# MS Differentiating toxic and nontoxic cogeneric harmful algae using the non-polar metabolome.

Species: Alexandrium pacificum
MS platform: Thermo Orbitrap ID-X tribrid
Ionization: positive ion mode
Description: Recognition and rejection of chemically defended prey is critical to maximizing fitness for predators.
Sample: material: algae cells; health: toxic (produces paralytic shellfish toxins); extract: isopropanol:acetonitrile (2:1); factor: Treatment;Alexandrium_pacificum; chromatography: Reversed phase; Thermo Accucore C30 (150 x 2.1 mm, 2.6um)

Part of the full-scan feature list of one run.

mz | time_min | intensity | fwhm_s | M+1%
223.989 | 0.73 | 2.4e6 | 3 | 6
242.000 | 0.73 | 2.0e6 | 3 | 5
284.047 | 0.73 | 1.3e6 | 3 | 29
265.016 | 0.73 | 1.1e6 | 3 | -
224.990 | 0.73 | 7.1e5 | 3 | -
261.031 | 0.73 | 6.9e5 | 3 | 25
151.035 | 0.73 | 4.8e6 | 3 | 7
170.066 | 0.73 | 4.0e6 | 3 | 7
252.144 | 0.73 | 1.9e6 | 4 | 11
254.987 | 0.73 | 1.3e6 | 3 | 26
274.018 | 0.73 | 1.2e6 | 3 | 24
179.074 | 0.73 | 1.2e6 | 4 | -
231.971 | 0.73 | 9.0e5 | 3 | 27
166.086 | 0.73 | 8.8e5 | 4 | -
245.113 | 0.74 | 3.8e6 | 4 | 11
227.139 | 0.74 | 2.0e6 | 4 | 11
202.180 | 0.74 | 1.3e6 | 3 | 11
190.056 | 0.74 | 8.1e5 | 3 | -
636.398 | 0.74 | 7.9e5 | 4 | 78
263.989 | 0.74 | 7.8e5 | 2 | -
174.149 | 0.74 | 6.9e5 | 4 | -
184.032 | 0.75 | 2.1e6 | 3 | -
194.118 | 0.75 | 1.0e6 | 4 | 8
298.012 | 0.75 | 9.2e5 | 3 | -
614.385 | 0.75 | 8.6e5 | 4 | 55
658.411 | 0.75 | 8.5e5 | 3 | 71
203.062 | 0.75 | 7.9e5 | 2 | -
196.008 | 0.75 | 7.4e5 | 2 | -
349.183 | 0.76 | 4.4e6 | 3 | 18
393.210 | 0.76 | 4.3e6 | 3 | 19
213.091 | 0.76 | 2.9e6 | 6 | 12
171.044 | 0.76 | 2.8e6 | 6 | 14
696.438 | 0.76 | 2.6e6 | 4 | 35
153.034 | 0.76 | 2.5e6 | 6 | 16
305.157 | 0.76 | 2.5e6 | 3 | 13
437.236 | 0.76 | 2.0e6 | 3 | 22
740.464 | 0.76 | 1.6e6 | 4 | -
481.262 | 0.76 | 1.4e6 | 3 | -
308.041 | 0.76 | 1.1e6 | 2 | 13
525.288 | 0.76 | 1.1e6 | 3 | -
285.025 | 0.76 | 9.6e5 | 4 | -
267.014 | 0.76 | 9.5e5 | 4 | 25
784.490 | 0.76 | 8.9e5 | 4 | 47
195.061 | 0.76 | 7.9e5 | 3 | -
166.065 | 0.76 | 7.7e5 | 4 | -
202.042 | 0.76 | 7.2e5 | 3 | -
311.108 | 0.77 | 5.1e6 | 2 | -
652.411 | 0.77 | 4.3e6 | 4 | 29
341.037 | 0.77 | 2.9e6 | 2 | -
365.157 | 0.77 | 2.1e6 | 4 | -
313.105 | 0.77 | 2.0e6 | 2 | -
343.034 | 0.77 | 1.9e6 | 2 | -
409.183 | 0.77 | 1.8e6 | 3 | -
415.254 | 0.77 | 1.4e6 | 3 | 24
261.131 | 0.77 | 1.2e6 | 3 | -
416.285 | 0.77 | 1.0e6 | 3 | -
333.005 | 0.77 | 1.0e6 | 2 | -
245.067 | 0.77 | 9.8e5 | 2 | -
217.105 | 0.77 | 7.5e5 | 3 | -
300.202 | 0.78 | 3.8e6 | 3 | 12
260.113 | 0.78 | 2.6e6 | 4 | -
321.137 | 0.78 | 2.4e6 | 2 | -
239.149 | 0.78 | 1.7e6 | 3 | -
352.066 | 0.78 | 1.6e6 | 3 | -
329.134 | 0.78 | 1.5e6 | 4 | -
372.259 | 0.78 | 1.4e6 | 3 | -
231.048 | 0.78 | 1.4e6 | 3 | -
332.129 | 0.78 | 1.0e6 | 2 | -
169.110 | 0.78 | 9.2e5 | 2 | -
465.046 | 0.78 | 8.0e5 | 3 | -
701.494 | 0.78 | 7.1e5 | 2 | -
195.123 | 0.78 | 6.8e5 | 3 | -
328.233 | 0.78 | 6.8e5 | 3 | -
905.680 | 0.79 | 1.0e6 | 3 | -
696.538 | 0.79 | 7.0e5 | 2 | -
216.123 | 0.80 | 4.5e6 | 3 | -
260.149 | 0.80 | 4.2e6 | 3 | -
287.149 | 0.80 | 2.7e6 | 4 | -
273.133 | 0.80 | 1.9e6 | 3 | -
318.155 | 0.80 | 1.4e6 | 4 | -
199.097 | 0.80 | 1.2e6 | 4 | -
308.186 | 0.80 | 1.1e6 | 3 | -
350.217 | 0.80 | 1.1e6 | 5 | -
331.175 | 0.80 | 9.8e5 | 6 | -
276.144 | 0.80 | 8.6e5 | 4 | -
222.149 | 0.80 | 7.6e5 | 3 | -
246.134 | 0.80 | 7.6e5 | 3 | -
230.139 | 0.81 | 5.4e6 | 2 | -
213.112 | 0.81 | 4.6e6 | 3 | -
314.196 | 0.81 | 3.5e6 | 7 | 20
195.102 | 0.81 | 1.9e6 | 4 | -
243.123 | 0.81 | 1.7e6 | 4 | -
177.091 | 0.81 | 1.4e6 | 3 | -
292.175 | 0.81 | 1.4e6 | 3 | -
288.144 | 0.81 | 1.3e6 | 5 | -
348.165 | 0.81 | 1.1e6 | 3 | -
327.144 | 0.81 | 1.1e6 | 4 | -
278.160 | 0.81 | 9.9e5 | 2 | -
271.118 | 0.81 | 9.8e5 | 4 | -
181.086 | 0.81 | 9.6e5 | 7 | -
241.107 | 0.81 | 8.8e5 | 3 | -
245.138 | 0.81 | 8.0e5 | 3 | -
242.139 | 0.81 | 7.1e5 | 5 | -
244.154 | 0.82 | 4.0e6 | 4 | -
209.117 | 0.82 | 3.6e6 | 4 | -
286.165 | 0.82 | 3.4e6 | 4 | -
191.107 | 0.82 | 3.4e6 | 4 | -
272.186 | 0.82 | 3.0e6 | 6 | -
285.133 | 0.82 | 1.9e6 | 4 | -
237.112 | 0.82 | 1.7e6 | 4 | -
315.144 | 0.82 | 1.7e6 | 4 | -
362.181 | 0.82 | 1.6e6 | 6 | -
183.102 | 0.82 | 1.4e6 | 8 | -
320.170 | 0.82 | 1.3e6 | 5 | -
258.134 | 0.82 | 1.3e6 | 4 | -
167.107 | 0.82 | 1.2e6 | 9 | -
219.102 | 0.82 | 8.2e5 | 3 | -
337.164 | 0.82 | 7.8e5 | 3 | -
233.117 | 0.82 | 7.8e5 | 4 | -
302.160 | 0.83 | 4.6e6 | 6 | 14
348.202 | 0.83 | 3.9e6 | 7 | 16
281.138 | 0.83 | 2.6e6 | 5 | -
336.202 | 0.83 | 2.5e6 | 4 | -
297.133 | 0.83 | 2.2e6 | 5 | -
221.117 | 0.83 | 1.7e6 | 5 | -
400.197 | 0.83 | 1.6e6 | 7 | -
225.112 | 0.83 | 1.4e6 | 6 | -
187.112 | 0.83 | 1.2e6 | 3 | -
163.112 | 0.83 | 1.0e6 | 5 | -
330.155 | 0.83 | 1.0e6 | 6 | -
516.244 | 0.83 | 9.8e5 | 3 | -
356.170 | 0.83 | 8.4e5 | 3 | -
345.191 | 0.83 | 7.2e5 | 8 | -
315.180 | 0.84 | 4.9e6 | 5 | 20
446.238 | 0.84 | 4.8e6 | 8 | 20
257.138 | 0.84 | 4.6e6 | 4 | -
358.186 | 0.84 | 4.2e6 | 6 | 21
313.165 | 0.84 | 3.9e6 | 6 | 18
299.149 | 0.84 | 3.7e6 | 7 | 25
392.228 | 0.84 | 3.7e6 | 7 | -
388.197 | 0.84 | 3.4e6 | 6 | 18
271.154 | 0.84 | 3.4e6 | 6 | -
239.128 | 0.84 | 3.3e6 | 5 | 18
314.160 | 0.84 | 3.1e6 | 6 | -
325.165 | 0.84 | 2.7e6 | 7 | -
169.086 | 0.84 | 2.3e6 | 7 | -
374.181 | 0.84 | 2.2e6 | 6 | 32
355.175 | 0.84 | 2.2e6 | 6 | -
344.170 | 0.84 | 2.2e6 | 6 | -
343.175 | 0.84 | 2.2e6 | 7 | -
488.249 | 0.84 | 2.2e6 | 8 | -
251.128 | 0.84 | 2.1e6 | 5 | -
420.223 | 0.84 | 2.0e6 | 7 | -
375.221 | 0.84 | 2.0e6 | 8 | -
329.159 | 0.84 | 1.9e6 | 6 | -
235.133 | 0.84 | 1.7e6 | 5 | -
341.159 | 0.84 | 1.7e6 | 6 | -
298.165 | 0.84 | 1.5e6 | 4 | -
430.207 | 0.84 | 1.4e6 | 6 | -
373.222 | 0.84 | 1.4e6 | 5 | -
522.364 | 0.84 | 1.3e6 | 3 | -
378.249 | 0.84 | 1.3e6 | 7 | -
385.186 | 0.84 | 1.3e6 | 7 | -
406.207 | 0.84 | 1.3e6 | 7 | -
323.148 | 0.84 | 1.2e6 | 4 | -
373.186 | 0.84 | 1.1e6 | 8 | -
486.233 | 0.84 | 1.0e6 | 6 | -
416.192 | 0.84 | 1.0e6 | 5 | -
370.186 | 0.84 | 1.0e6 | 7 | -
203.107 | 0.84 | 9.8e5 | 3 | -
284.157 | 0.84 | 9.6e5 | 7 | -
408.223 | 0.84 | 9.6e5 | 4 | -
404.191 | 0.84 | 9.5e5 | 4 | -
353.159 | 0.84 | 9.2e5 | 5 | -
247.133 | 0.84 | 9.0e5 | 4 | -
530.260 | 0.84 | 8.8e5 | 7 | -
364.197 | 0.84 | 8.8e5 | 6 | -
263.128 | 0.84 | 8.5e5 | 5 | -
422.238 | 0.84 | 8.4e5 | 9 | -
215.128 | 0.84 | 8.2e5 | 8 | -
283.118 | 0.84 | 8.1e5 | 3 | -
279.123 | 0.84 | 7.9e5 | 4 | -
360.165 | 0.84 | 7.9e5 | 4 | -
417.248 | 0.84 | 7.8e5 | 3 | -
185.117 | 0.84 | 7.7e5 | 3 | -
256.118 | 0.84 | 7.5e5 | 3 | -
456.223 | 0.84 | 7.4e5 | 6 | -
189.127 | 0.84 | 7.2e5 | 8 | -
237.149 | 0.85 | 4.8e6 | 4 | 15
334.186 | 0.85 | 4.6e6 | 7 | -
372.202 | 0.85 | 4.4e6 | 6 | 19
402.212 | 0.85 | 4.2e6 | 8 | 26
328.212 | 0.85 | 4.1e6 | 8 | 19
253.143 | 0.85 | 3.6e6 | 6 | -
311.185 | 0.85 | 3.5e6 | 6 | 21
177.127 | 0.85 | 2.4e6 | 3 | -
265.143 | 0.85 | 2.3e6 | 5 | -
295.154 | 0.85 | 2.1e6 | 7 | -
462.233 | 0.85 | 2.1e6 | 6 | -
328.175 | 0.85 | 2.1e6 | 6 | -
474.233 | 0.85 | 1.6e6 | 7 | -
520.275 | 0.85 | 1.5e6 | 10 | -
415.233 | 0.85 | 1.4e6 | 5 | -
500.249 | 0.85 | 1.4e6 | 8 | -
384.202 | 0.85 | 1.4e6 | 7 | -
306.191 | 0.85 | 1.3e6 | 7 | -
387.201 | 0.85 | 1.3e6 | 4 | -
175.112 | 0.85 | 1.2e6 | 6 | -
293.138 | 0.85 | 1.1e6 | 8 | -
367.175 | 0.85 | 1.1e6 | 6 | -
165.091 | 0.85 | 1.1e6 | 6 | -
273.170 | 0.85 | 1.1e6 | 4 | -
401.217 | 0.85 | 1.1e6 | 8 | -
386.181 | 0.85 | 1.0e6 | 6 | -
217.122 | 0.85 | 1.0e6 | 5 | -
298.173 | 0.85 | 9.7e5 | 7 | -
351.180 | 0.85 | 9.1e5 | 10 | -
504.244 | 0.85 | 9.0e5 | 9 | -
371.170 | 0.85 | 8.9e5 | 5 | -
450.233 | 0.85 | 8.7e5 | 8 | -
300.144 | 0.85 | 7.7e5 | 5 | -
606.312 | 0.85 | 7.3e5 | 4 | -
301.165 | 0.85 | 4.9e6 | 4 | 17
376.197 | 0.85 | 4.6e6 | 6 | 21
357.191 | 0.85 | 2.7e6 | 6 | -
444.223 | 0.85 | 2.5e6 | 6 | -
359.206 | 0.85 | 2.3e6 | 4 | -
418.207 | 0.85 | 2.2e6 | 6 | 28
311.149 | 0.85 | 2.1e6 | 6 | -
193.122 | 0.85 | 2.0e6 | 6 | -
256.154 | 0.85 | 1.6e6 | 4 | -
179.107 | 0.85 | 1.6e6 | 8 | -
464.249 | 0.85 | 1.3e6 | 12 | -
576.301 | 0.85 | 1.2e6 | 12 | -
399.201 | 0.85 | 1.2e6 | 8 | -
518.260 | 0.85 | 1.2e6 | 7 | -
159.117 | 0.85 | 1.1e6 | 5 | -
326.196 | 0.85 | 1.1e6 | 7 | -
181.122 | 0.85 | 1.1e6 | 9 | -
321.170 | 0.85 | 1.0e6 | 6 | -
506.260 | 0.85 | 1.0e6 | 10 | -
267.123 | 0.85 | 1.0e6 | 5 | -
197.117 | 0.85 | 9.9e5 | 6 | -
365.196 | 0.85 | 9.3e5 | 8 | -
448.218 | 0.85 | 9.2e5 | 6 | -
614.317 | 0.85 | 8.2e5 | 10 | -
397.186 | 0.85 | 7.3e5 | 3 | -
207.102 | 0.85 | 6.9e5 | 6 | -
327.180 | 0.86 | 5.2e6 | 6 | -
448.254 | 0.86 | 4.8e6 | 12 | -
386.217 | 0.86 | 4.6e6 | 7 | 22
219.138 | 0.86 | 4.1e6 | 4 | -
460.254 | 0.86 | 4.1e6 | 9 | 25
462.270 | 0.86 | 3.5e6 | 17 | -
432.223 | 0.86 | 3.4e6 | 6 | -
504.280 | 0.86 | 3.2e6 | 10 | 29
406.244 | 0.86 | 2.7e6 | 10 | -
342.191 | 0.86 | 2.7e6 | 7 | -
472.254 | 0.86 | 2.5e6 | 10 | -
476.249 | 0.86 | 2.3e6 | 7 | -
334.222 | 0.86 | 2.3e6 | 6 | -
309.170 | 0.86 | 2.2e6 | 8 | -
492.280 | 0.86 | 2.1e6 | 16 | -
369.191 | 0.86 | 2.1e6 | 6 | -
361.205 | 0.86 | 2.0e6 | 7 | -
383.206 | 0.86 | 1.9e6 | 8 | -
279.159 | 0.86 | 1.9e6 | 8 | -
385.222 | 0.86 | 1.8e6 | 10 | -
450.270 | 0.86 | 1.7e6 | 7 | -
378.212 | 0.86 | 1.7e6 | 7 | -
211.133 | 0.86 | 1.7e6 | 5 | -
391.216 | 0.86 | 1.5e6 | 8 | -
229.143 | 0.86 | 1.4e6 | 5 | -
514.265 | 0.86 | 1.3e6 | 8 | -
558.291 | 0.86 | 1.2e6 | 10 | -
337.201 | 0.86 | 1.2e6 | 13 | -
173.448 | 0.86 | 1.2e6 | 18 | -
484.254 | 0.86 | 1.1e6 | 8 | -
263.164 | 0.86 | 1.1e6 | 9 | -
406.280 | 0.86 | 1.1e6 | 19 | -
602.317 | 0.86 | 1.1e6 | 10 | -
460.218 | 0.86 | 1.0e6 | 6 | -
276.181 | 0.86 | 9.4e5 | 7 | -
284.186 | 0.86 | 9.3e5 | 5 | -
307.154 | 0.86 | 9.2e5 | 8 | -
298.201 | 0.86 | 8.9e5 | 3 | -
287.205 | 0.86 | 8.8e5 | 6 | -
472.218 | 0.86 | 8.6e5 | 6 | -
393.231 | 0.86 | 7.5e5 | 7 | -
620.328 | 0.86 | 6.9e5 | 13 | -
646.343 | 0.86 | 6.8e5 | 13 | -
416.228 | 0.87 | 5.2e6 | 9 | 23
300.217 | 0.87 | 4.9e6 | 5 | 18
444.259 | 0.87 | 4.9e6 | 10 | -
297.170 | 0.87 | 4.8e6 | 8 | -
316.212 | 0.87 | 4.7e6 | 9 | -
400.233 | 0.87 | 3.7e6 | 10 | 24
341.196 | 0.87 | 3.7e6 | 9 | 27
320.207 | 0.87 | 3.6e6 | 4 | 19
342.227 | 0.87 | 3.4e6 | 8 | 21
434.238 | 0.87 | 3.4e6 | 8 | 22
267.159 | 0.87 | 3.1e6 | 8 | -
490.265 | 0.87 | 3.1e6 | 11 | 25
195.138 | 0.87 | 2.8e6 | 6 | -
339.180 | 0.87 | 2.8e6 | 7 | -
356.207 | 0.87 | 2.4e6 | 8 | -
323.185 | 0.87 | 2.3e6 | 8 | -
348.238 | 0.87 | 2.2e6 | 5 | -
458.238 | 0.87 | 2.2e6 | 8 | 25
442.244 | 0.87 | 2.0e6 | 11 | -
645.413 | 0.87 | 1.7e6 | 3 | -
398.217 | 0.87 | 1.6e6 | 8 | -
397.222 | 0.87 | 1.5e6 | 13 | -
464.285 | 0.87 | 1.3e6 | 18 | -
290.196 | 0.87 | 1.2e6 | 8 | -
413.217 | 0.87 | 1.2e6 | 8 | -
249.149 | 0.87 | 1.2e6 | 8 | -
425.217 | 0.87 | 8.3e5 | 6 | -
191.143 | 0.87 | 8.0e5 | 7 | -
153.091 | 0.87 | 7.6e5 | 7 | -
548.270 | 0.87 | 7.6e5 | 5 | -
508.275 | 0.87 | 7.5e5 | 9 | -
454.244 | 0.87 | 7.3e5 | 4 | -
409.221 | 0.87 | 6.8e5 | 6 | -
372.238 | 0.88 | 5.3e6 | 9 | 21
364.233 | 0.88 | 4.4e6 | 5 | -
213.149 | 0.88 | 2.6e6 | 4 | -
370.222 | 0.88 | 2.4e6 | 9 | -
371.206 | 0.88 | 2.4e6 | 7 | -
502.265 | 0.88 | 2.3e6 | 9 | 22
434.275 | 0.88 | 2.2e6 | 12 | 22
403.252 | 0.88 | 1.8e6 | 11 | -
318.227 | 0.88 | 1.8e6 | 4 | -
489.269 | 0.88 | 1.4e6 | 3 | -
470.238 | 0.88 | 1.2e6 | 8 | -
528.280 | 0.88 | 1.1e6 | 10 | -
562.286 | 0.88 | 1.0e6 | 9 | -
381.191 | 0.88 | 9.9e5 | 9 | -
323.149 | 0.88 | 8.1e5 | 3 | -
340.212 | 0.88 | 8.0e5 | 4 | -
414.249 | 0.89 | 5.0e6 | 10 | 16
344.243 | 0.89 | 4.6e6 | 14 | 21
251.164 | 0.89 | 3.4e6 | 7 | -
325.201 | 0.89 | 3.1e6 | 13 | 21
356.243 | 0.89 | 3.0e6 | 8 | 26
428.228 | 0.89 | 2.5e6 | 8 | -
370.259 | 0.89 | 2.5e6 | 11 | -
516.280 | 0.89 | 2.5e6 | 11 | 28
560.306 | 0.89 | 2.0e6 | 12 | -
414.212 | 0.89 | 1.9e6 | 8 | -
293.175 | 0.89 | 1.9e6 | 7 | -
546.291 | 0.89 | 1.8e6 | 11 | -
574.322 | 0.89 | 1.8e6 | 14 | -
532.275 | 0.89 | 1.5e6 | 10 | -
362.254 | 0.89 | 1.4e6 | 11 | -
399.238 | 0.89 | 1.4e6 | 13 | -
574.286 | 0.89 | 1.4e6 | 9 | -
207.138 | 0.89 | 1.2e6 | 8 | -
475.273 | 0.89 | 1.2e6 | 11 | -
427.233 | 0.89 | 1.1e6 | 9 | -
429.248 | 0.89 | 9.9e5 | 12 | -
463.273 | 0.89 | 9.1e5 | 16 | -
531.299 | 0.89 | 8.3e5 | 13 | -
328.184 | 0.89 | 8.2e5 | 6 | -
522.291 | 0.89 | 7.9e5 | 9 | -
401.253 | 0.89 | 6.9e5 | 16 | -
205.159 | 0.89 | 6.8e5 | 3 | -
490.301 | 0.90 | 4.4e6 | 9 | 28
233.154 | 0.90 | 2.8e6 | 4 | -
518.296 | 0.90 | 2.7e6 | 12 | 31
313.201 | 0.90 | 2.4e6 | 10 | -
243.159 | 0.90 | 1.7e6 | 4 | -
534.291 | 0.90 | 1.5e6 | 10 | -
412.233 | 0.90 | 1.4e6 | 9 | -
225.149 | 0.90 | 1.3e6 | 7 | -
572.307 | 0.90 | 1.1e6 | 13 | -
426.249 | 0.90 | 9.7e5 | 10 | -
498.270 | 0.90 | 9.2e5 | 11 | -
588.302 | 0.90 | 9.0e5 | 10 | -
473.257 | 0.90 | 7.9e5 | 10 | -
392.264 | 0.91 | 2.8e6 | 6 | 31
343.211 | 0.91 | 2.4e6 | 7 | -
355.212 | 0.91 | 2.4e6 | 10 | -
171.149 | 0.91 | 2.0e6 | 3 | -
478.265 | 0.91 | 1.5e6 | 12 | -
277.180 | 0.91 | 1.0e6 | 10 | -
285.170 | 0.92 | 4.0e6 | 8 | -
500.285 | 0.92 | 2.3e6 | 11 | 36
332.243 | 0.92 | 1.5e6 | 6 | -
381.227 | 0.92 | 1.2e6 | 15 | -
395.206 | 0.92 | 1.0e6 | 12 | -
157.086 | 0.92 | 8.6e5 | 13 | -
439.233 | 0.92 | 7.2e5 | 7 | -
474.270 | 0.93 | 4.3e6 | 13 | -
418.280 | 0.93 | 3.0e6 | 18 | 27
486.270 | 0.93 | 2.7e6 | 9 | 30
281.175 | 0.93 | 2.7e6 | 8 | -
209.154 | 0.93 | 2.7e6 | 5 | -
544.312 | 0.93 | 2.3e6 | 14 | -
456.259 | 0.93 | 2.0e6 | 10 | 35
